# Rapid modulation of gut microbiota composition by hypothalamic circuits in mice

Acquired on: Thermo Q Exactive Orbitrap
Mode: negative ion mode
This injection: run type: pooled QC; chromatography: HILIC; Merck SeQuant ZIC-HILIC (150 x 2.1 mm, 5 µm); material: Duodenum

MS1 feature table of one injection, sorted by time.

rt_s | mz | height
569 | 223.086 | 1.7e5
569 | 146.940 | 1.5e5
569 | 177.914 | 1.4e5
569 | 411.183 | 1.3e5
569 | 361.091 | 1.2e5
569 | 444.246 | 1.1e5
569 | 222.903 | 9.5e4
569 | 228.983 | 8.8e4
569 | 192.930 | 7.8e4
569 | 126.021 | 6.7e4
569 | 194.083 | 6.3e4
569 | 124.016 | 4.5e4
572 | 231.135 | 4.4e5
572 | 141.869 | 2.7e5
572 | 291.066 | 1.8e5
572 | 102.958 | 1.6e5
572 | 235.926 | 1.6e5
572 | 316.089 | 1.6e5
572 | 454.267 | 1.2e5
572 | 146.083 | 1.0e5
572 | 163.874 | 9.8e4
572 | 219.909 | 6.8e4
572 | 344.183 | 5.2e4
575 | 68.996 | 4.4e5
575 | 293.114 | 3.5e5
575 | 172.869 | 1.4e5
575 | 170.872 | 1.3e5
575 | 211.932 | 1.2e5
575 | 130.931 | 1.2e5
575 | 126.882 | 8.8e4
575 | 116.909 | 7.3e4
575 | 212.929 | 6.1e4
575 | 90.985 | 6.0e4
575 | 128.879 | 5.7e4
575 | 121.945 | 5.4e4
575 | 137.026 | 4.7e4
575 | 179.911 | 4.4e4
579 | 116.073 | 4.7e5
579 | 385.209 | 2.9e5
579 | 286.912 | 2.8e5
579 | 254.015 | 2.8e5
579 | 91.027 | 2.7e5
579 | 209.935 | 2.6e5
579 | 146.967 | 1.9e5
579 | 316.152 | 1.7e5
579 | 320.129 | 1.1e5
579 | 232.925 | 1.1e5
579 | 642.347 | 1.0e5
579 | 63.993 | 9.0e4
579 | 236.954 | 8.7e4
579 | 414.236 | 8.0e4
579 | 92.011 | 7.3e4
579 | 335.797 | 6.8e4
579 | 238.021 | 6.3e4
579 | 326.095 | 5.9e4
582 | 143.000 | 2.4e5
582 | 406.195 | 1.9e5
582 | 357.214 | 1.6e5
582 | 135.972 | 1.4e5
582 | 159.973 | 1.1e5
582 | 393.191 | 6.5e4
585 | 173.010 | 5.6e5
585 | 253.096 | 4.1e5
585 | 219.081 | 3.8e5
585 | 161.877 | 3.7e5
585 | 334.144 | 3.4e5
585 | 75.009 | 2.9e5
585 | 195.052 | 2.8e5
585 | 219.015 | 2.2e5
585 | 280.115 | 1.7e5
585 | 488.272 | 1.4e5
585 | 395.170 | 1.3e5
585 | 470.262 | 1.2e5
585 | 512.268 | 1.0e5
585 | 595.244 | 9.4e4
585 | 113.001 | 9.1e4
585 | 118.905 | 8.3e4
585 | 157.884 | 6.2e4
585 | 168.837 | 5.7e4
585 | 118.006 | 5.6e4
585 | 197.068 | 4.3e4
588 | 278.114 | 4.7e5
588 | 259.130 | 4.3e5
588 | 330.167 | 2.3e5
588 | 292.130 | 1.3e5
588 | 387.189 | 6.6e4
588 | 138.032 | 5.8e4
588 | 277.051 | 5.2e4
588 | 109.042 | 5.0e4
592 | 288.156 | 5.6e5
592 | 131.036 | 4.7e5
592 | 87.009 | 3.9e5
592 | 149.047 | 3.6e5
592 | 293.049 | 2.1e5
592 | 90.028 | 2.1e5
592 | 269.087 | 1.9e5
592 | 332.183 | 1.9e5
592 | 324.133 | 1.5e5
592 | 85.030 | 1.2e5
592 | 341.183 | 1.0e5
592 | 403.220 | 9.4e4
592 | 445.230 | 9.1e4
592 | 125.026 | 7.1e4
592 | 88.005 | 6.7e4
592 | 188.057 | 5.2e4
592 | 171.067 | 4.2e4
592 | 155.047 | 4.2e4
592 | 423.275 | 2.9e4
592 | 125.930 | 2.6e4
595 | 529.262 | 3.7e5
595 | 190.095 | 3.5e5
595 | 133.021 | 1.6e5
595 | 401.204 | 1.3e5
595 | 359.194 | 1.2e5
595 | 306.999 | 1.0e5
595 | 351.153 | 9.8e4
595 | 229.005 | 8.8e4
595 | 219.964 | 6.5e4
595 | 205.036 | 4.4e4
598 | 248.054 | 3.1e5
598 | 386.204 | 2.7e5
598 | 329.183 | 2.2e5
598 | 391.166 | 1.1e5
598 | 412.221 | 1.0e5
598 | 365.160 | 9.6e4
598 | 125.001 | 9.2e4
598 | 239.078 | 9.0e4
598 | 430.231 | 7.6e4
598 | 141.987 | 7.1e4
598 | 385.136 | 7.0e4
598 | 122.977 | 5.9e4
601 | 245.114 | 5.3e5
601 | 133.011 | 1.5e5
601 | 273.020 | 1.2e5
601 | 408.881 | 8.0e4
601 | 360.177 | 7.1e4
601 | 90.986 | 4.9e4
604 | 111.021 | 5.6e5
604 | 148.045 | 4.8e5
604 | 190.929 | 4.3e5
604 | 390.870 | 2.6e5
604 | 179.068 | 2.4e5
604 | 154.047 | 2.2e5
604 | 154.059 | 1.1e5
604 | 103.005 | 1.1e5
604 | 409.186 | 1.1e5
604 | 154.016 | 1.0e5
604 | 389.204 | 8.1e4
604 | 173.058 | 5.7e4
604 | 163.041 | 5.5e4
604 | 132.031 | 5.3e4
604 | 303.176 | 2.8e4
608 | 185.867 | 2.5e5
608 | 133.010 | 1.4e5
608 | 175.943 | 1.1e5
608 | 185.948 | 7.6e4
608 | 104.955 | 5.6e4
608 | 189.941 | 3.4e4
608 | 140.011 | 2.4e4
611 | 172.959 | 5.6e5
611 | 135.032 | 4.4e5
611 | 315.168 | 4.3e5
611 | 487.252 | 3.5e5
611 | 186.935 | 2.7e5
611 | 378.163 | 2.7e5
611 | 157.932 | 1.2e5
611 | 400.221 | 1.1e5
611 | 422.189 | 7.1e4
611 | 310.932 | 4.8e4
611 | 174.100 | 4.7e4
611 | 300.157 | 4.6e4
611 | 153.032 | 4.1e4
614 | 244.130 | 2.7e5
614 | 114.057 | 1.9e5
614 | 157.977 | 1.6e5
614 | 184.994 | 1.6e5
614 | 374.094 | 1.5e5
614 | 249.922 | 1.3e5
614 | 345.178 | 1.1e5
614 | 129.938 | 9.2e4
614 | 143.866 | 8.5e4
614 | 177.041 | 6.8e4
614 | 202.930 | 6.4e4
614 | 354.144 | 6.4e4
614 | 415.220 | 5.7e4
614 | 362.875 | 5.4e4
614 | 117.057 | 4.9e4
614 | 273.942 | 4.5e4
614 | 156.068 | 4.2e4
614 | 256.086 | 3.9e4
617 | 214.881 | 4.7e5
617 | 287.052 | 4.2e5
617 | 207.052 | 4.1e5
617 | 233.930 | 3.8e5
617 | 249.942 | 3.3e5
617 | 221.903 | 3.2e5
617 | 267.953 | 3.0e5
617 | 203.937 | 2.6e5
617 | 216.878 | 1.7e5
617 | 302.073 | 1.7e5
